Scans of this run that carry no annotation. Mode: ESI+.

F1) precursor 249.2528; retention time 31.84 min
118.1376 / 0.294 | 132.1325 / 1.000 | 203.2137 / 0.024 | 231.1453 / 0.102

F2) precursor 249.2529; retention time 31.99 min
118.1268 / 0.301 | 132.1667 / 1.000 | 189.1804 / 0.024 | 203.2123 / 0.026 | 231.1430 / 0.108

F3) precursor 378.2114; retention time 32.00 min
97.0640 / 0.908 | 99.0438 / 1.000 | 123.0799 / 0.690 | 264.1219 / 0.609 | 266.2217 / 0.535 | 284.1003 / 0.611 | 306.6712 / 0.639 | 360.2124 / 0.803 | 360.2404 / 0.832 | 360.2909 / 0.834

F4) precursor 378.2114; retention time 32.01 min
115.1461 / 0.171 | 123.1607 / 0.212 | 157.1304 / 0.164 | 293.1180 / 0.190 | 318.2652 / 0.287 | 319.1987 / 0.421 | 320.2770 / 0.171 | 342.3017 / 0.194 | 360.3356 / 1.000 | 361.2845 / 0.692

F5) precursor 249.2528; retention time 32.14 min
118.1486 / 0.296 | 132.1334 / 1.000 | 189.1471 / 0.021 | 203.2019 / 0.022 | 231.1411 / 0.104

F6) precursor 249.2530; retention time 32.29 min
118.0926 / 0.304 | 132.1187 / 1.000 | 189.1516 / 0.022 | 207.1239 / 0.023 | 231.1508 / 0.122

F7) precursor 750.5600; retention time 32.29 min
259.2819 / 0.302 | 283.2628 / 1.000 | 603.5285 / 0.287 | 622.7712 / 0.387 | 626.5918 / 0.453 | 689.5272 / 0.473 | 706.4485 / 0.305 | 720.1845 / 0.330 | 732.7671 / 0.658 | 750.5574 / 0.950

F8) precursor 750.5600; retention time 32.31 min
620.4307 / 0.180 | 665.3012 / 0.400 | 690.4532 / 0.475 | 692.4294 / 0.275 | 706.0687 / 0.176 | 706.7360 / 0.185 | 715.4781 / 0.162 | 732.0040 / 0.386 | 732.8085 / 1.000 | 733.6526 / 0.198

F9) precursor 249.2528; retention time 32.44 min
118.1291 / 0.313 | 132.1330 / 1.000 | 189.2289 / 0.023 | 203.1309 / 0.021 | 231.2104 / 0.105

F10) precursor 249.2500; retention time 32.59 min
118.1545 / 0.286 | 132.1261 / 1.000 | 191.1376 / 0.021 | 231.1325 / 0.118

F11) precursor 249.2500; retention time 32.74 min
118.0904 / 0.305 | 132.0746 / 1.000 | 231.1626 / 0.115

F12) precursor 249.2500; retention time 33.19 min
118.1439 / 0.273 | 132.1290 / 1.000 | 189.1328 / 0.021 | 231.1484 / 0.104

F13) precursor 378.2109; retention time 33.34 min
91.0767 / 0.579 | 101.0593 / 0.507 | 102.0723 / 0.471 | 142.0993 / 0.693 | 209.0713 / 0.551 | 210.0325 / 0.458 | 317.1476 / 0.644 | 318.2130 / 0.537 | 360.1082 / 0.612 | 360.2525 / 1.000

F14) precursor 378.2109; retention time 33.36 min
97.1296 / 0.168 | 123.1227 / 0.139 | 157.1212 / 0.134 | 195.1631 / 0.168 | 248.1878 / 0.126 | 318.2061 / 0.344 | 319.2231 / 0.236 | 320.2605 / 0.220 | 360.2844 / 1.000 | 361.1796 / 0.689

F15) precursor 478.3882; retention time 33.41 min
391.3411 / 0.098 | 418.3045 / 0.189 | 419.2908 / 0.251 | 420.2924 / 0.162 | 421.2719 / 0.130 | 443.3360 / 0.149 | 459.4178 / 0.126 | 460.3549 / 0.550 | 461.3160 / 0.574 | 478.3917 / 1.000

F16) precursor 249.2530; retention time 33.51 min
118.1412 / 0.289 | 132.1413 / 1.000 | 189.1297 / 0.032 | 203.1765 / 0.022 | 231.1278 / 0.106

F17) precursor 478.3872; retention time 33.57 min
391.3380 / 0.146 | 417.4775 / 0.148 | 418.2463 / 0.263 | 419.3018 / 0.426 | 420.2825 / 0.201 | 421.2684 / 0.197 | 443.3082 / 0.392 | 459.4969 / 0.261 | 460.4438 / 1.000 | 461.3259 / 0.893

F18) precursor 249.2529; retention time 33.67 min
118.1184 / 0.316 | 132.1158 / 1.000 | 189.1684 / 0.031 | 231.1397 / 0.110

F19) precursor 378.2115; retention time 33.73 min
97.0641 / 0.761 | 100.9992 / 0.496 | 109.1010 / 0.601 | 113.0602 / 0.634 | 123.0805 / 0.537 | 227.9332 / 0.487 | 317.1469 / 0.549 | 360.1109 / 0.646 | 360.2467 / 1.000 | 360.2967 / 0.647

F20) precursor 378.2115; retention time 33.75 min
123.1422 / 0.132 | 141.1626 / 0.125 | 157.0463 / 0.118 | 248.2170 / 0.204 | 318.2602 / 0.424 | 319.2510 / 0.265 | 320.2341 / 0.140 | 343.2552 / 0.142 | 360.0944 / 1.000 | 361.2171 / 0.619

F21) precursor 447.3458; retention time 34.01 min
99.1305 / 0.275 | 141.1176 / 0.966 | 289.1412 / 0.696 | 290.1524 / 1.000 | 307.2118 / 0.174 | 308.2593 / 0.283 | 388.1046 / 0.084 | 429.4751 / 0.083 | 430.3126 / 0.242 | 431.2400 / 0.216

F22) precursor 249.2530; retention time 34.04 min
118.1324 / 0.316 | 132.1406 / 1.000 | 189.1064 / 0.020 | 203.2285 / 0.031 | 231.1930 / 0.103

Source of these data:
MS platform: LTQ Velos ETD
Run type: pooled QC
Method: LC-MS/MS lipidomics, positive mode
Data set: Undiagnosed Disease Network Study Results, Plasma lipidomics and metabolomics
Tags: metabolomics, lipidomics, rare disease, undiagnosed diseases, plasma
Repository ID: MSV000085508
